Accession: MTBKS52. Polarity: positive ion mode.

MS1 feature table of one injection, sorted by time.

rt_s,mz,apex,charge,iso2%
33,186.958,2.0e1,-,-
34,102.095,2.1e1,-,-
36,117.941,2.8e1,-,-
36,135.947,1.8e1,-,-
36,115.964,9.6e0,-,-
37,128.954,3.0e1,-,-
37,118.943,1.4e1,-,-
38,107.957,9.1e0,-,-
39,130.970,3.4e1,-,-
40,143.963,2.4e1,-,-
42,450.916,4.5e1,-,-
42,133.002,3.4e1,-,-
42,496.911,3.3e1,-,-
42,443.881,2.8e1,-,-
42,582.900,2.3e1,-,-
42,227.992,1.8e1,-,-
43,255.948,6.5e1,-,-
43,269.954,6.5e1,-,-
43,524.911,5.8e1,-,-
43,411.934,5.2e1,-,-
43,215.921,4.8e1,-,-
43,244.877,3.3e1,-,-
43,115.989,2.7e1,-,-
43,271.949,2.5e1,-,-
43,272.958,2.5e1,-,-
43,110.266,2.4e1,-,-
43,703.801,2.4e1,-,-
43,567.849,1.8e1,-,-
43,868.858,1.6e1,-,-
43,110.312,1.0e1,-,-
43,296.950,5.8e1,-,-
43,412.938,5.4e1,-,-
43,525.919,4.9e1,-,-
43,298.947,3.6e1,-,-
43,105.008,3.2e1,-,-
43,116.990,2.5e1,-,-
43,481.867,2.4e1,-,-
43,451.911,1.9e1,-,-
43,902.790,9.1e0,-,-
44,123.044,3.8e1,-,-
44,117.948,3.3e1,-,-
44,113.969,2.2e1,-,-
44,156.014,1.8e1,-,-
44,559.860,1.7e1,-,-
44,329.913,1.2e1,-,-
46,1073.522,5.7e1,-,-
47,1081.518,6.5e1,-,-
47,882.582,5.4e1,-,-
47,1166.478,5.3e1,-,-
47,1131.482,5.2e1,-,-
47,1192.469,4.4e1,-,-
47,1125.497,4.1e1,-,-
47,1384.377,5.1e1,-,-
48,1210.444,6.1e1,-,-
48,1242.457,5.2e1,-,-
51,176.107,5.3e1,-,-
51,120.068,4.6e1,-,-
52,570.827,3.2e1,-,-
52,118.090,5.8e1,-,-
52,252.982,2.3e1,-,-
55,652.944,1.6e1,-,-
55,111.045,6.1e1,-,-
56,900.222,5.9e1,-,-
56,161.097,4.9e1,-,-
56,1579.524,3.6e1,-,-
56,652.247,6.0e1,-,-
56,1027.381,5.9e1,-,-
56,666.184,4.5e1,-,-
57,883.265,5.7e1,2,-
57,885.251,5.7e1,-,-
57,852.266,4.4e1,-,-
57,115.042,4.2e1,-,-
57,360.165,3.5e1,-,-
57,157.018,2.7e1,-,-
57,1579.015,5.5e1,-,-
57,514.145,5.1e1,-,-
57,1749.558,4.5e1,-,-
57,1751.579,3.1e1,-,-
57,1242.344,2.0e1,-,-
58,1080.291,5.3e1,-,-
58,696.730,5.2e1,-,-
58,146.096,4.7e1,-,-
58,491.199,4.2e1,-,-
58,525.675,3.8e1,-,-
58,360.156,3.8e1,-,-
58,577.119,3.5e1,-,-
58,541.654,2.7e1,-,-
58,381.554,2.5e1,-,-
58,448.181,4.8e1,-,-
58,1544.380,2.2e1,-,-
58,120.071,2.2e1,-,-
58,273.079,1.0e1,-,-
59,836.150,6.2e1,-,-
59,558.104,6.2e1,-,-
59,503.218,5.8e1,-,-
59,134.048,5.1e1,-,-
59,265.025,3.2e1,-,-
59,370.085,3.1e1,-,-
59,799.134,2.5e1,-,-
59,1201.236,3.5e1,-,-
59,777.138,2.9e1,-,-
60,776.120,4.9e1,-,-
60,531.078,2.8e1,-,-
60,807.197,1.7e1,-,-
60,875.097,1.7e1,-,-
60,276.002,5.7e1,-,-
60,397.043,4.1e1,-,-
60,273.084,1.5e1,-,-
60,370.091,1.4e1,-,-
61,837.135,6.3e1,1,-
62,518.002,9.1e0,-,-
64,533.073,1.4e1,-,-
64,174.893,9.7e0,-,-
64,148.065,6.5e1,-,-
64,348.083,3.5e1,-,-
64,225.020,1.2e1,-,-
64,129.021,1.2e1,-,-
64,131.052,1.0e1,-,-
64,349.076,9.3e0,-,-
65,189.042,2.3e1,-,-
65,229.983,1.3e1,-,-
66,158.969,1.4e1,-,-
66,175.125,1.2e1,-,-
66,205.958,3.0e1,-,-
66,334.968,1.8e1,-,-
66,322.984,1.5e1,-,-
67,127.043,3.8e1,-,-
67,113.970,1.8e1,-,-
67,397.041,1.5e1,-,-
67,448.175,1.1e1,-,-
67,393.988,2.1e1,-,-
68,143.040,1.3e1,-,-
68,277.038,4.7e1,-,-
68,738.168,1.7e1,-,-
69,363.003,2.9e1,-,-
71,157.020,2.7e1,-,-
71,348.076,1.5e1,-,-
71,106.052,1.1e1,-,-
71,149.063,8.1e0,-,-
72,396.049,3.7e1,-,-
72,247.044,2.2e1,-,-
72,837.156,1.0e1,-,-
72,127.046,2.5e1,-,-
72,306.015,1.9e1,-,-
72,129.025,1.2e1,-,-
72,322.091,1.0e1,-,-
73,130.967,1.7e1,-,-
73,576.108,9.1e0,-,-
73,428.056,8.1e0,-,-
73,128.954,2.1e1,-,-
74,275.998,5.2e1,-,-
74,514.136,1.9e1,-,-
74,277.110,3.0e1,-,-
74,543.121,2.0e1,-,-
75,114.976,1.0e1,-,-
75,397.043,2.4e1,-,-
76,127.042,3.0e1,-,-
77,460.216,4.6e1,-,-
77,134.049,1.1e1,-,-
78,136.068,5.0e1,-,-
78,189.048,3.1e1,-,-
78,112.054,2.4e1,-,-
78,337.094,1.7e1,-,-
78,143.035,1.6e1,-,-
78,325.127,1.1e1,-,-
78,109.028,8.6e0,-,-
79,152.060,2.4e1,-,-
79,147.077,1.8e1,-,-
79,115.041,1.8e1,-,-
80,186.010,9.1e0,-,-
80,113.969,2.6e1,-,-
80,158.965,2.3e1,-,-
83,102.094,1.6e1,-,-
83,243.983,9.1e0,-,-
83,301.978,1.3e1,-,-
83,259.958,1.2e1,-,-
84,130.973,2.6e1,-,-
84,361.958,1.2e1,-,-
84,102.057,1.1e1,-,-
85,466.006,1.7e1,-,-
85,191.023,1.7e1,-,-
85,104.055,3.4e1,-,-
85,134.046,1.6e1,-,-
85,148.058,1.3e1,-,-
86,269.971,1.6e1,-,-
86,152.063,1.3e1,-,-
86,115.046,1.9e1,-,-
87,277.041,2.3e1,-,-
87,185.010,2.1e1,-,-
88,461.992,3.7e1,-,-
88,104.104,1.5e1,-,-
88,143.038,6.1e1,-,-
88,125.026,5.9e1,-,-
88,222.066,4.8e1,-,-
88,148.061,1.8e1,-,-
88,601.087,9.1e0,-,-
89,113.024,6.4e1,-,-
89,405.992,5.3e1,-,-
89,123.009,1.8e1,-,-
89,147.083,1.1e1,-,-
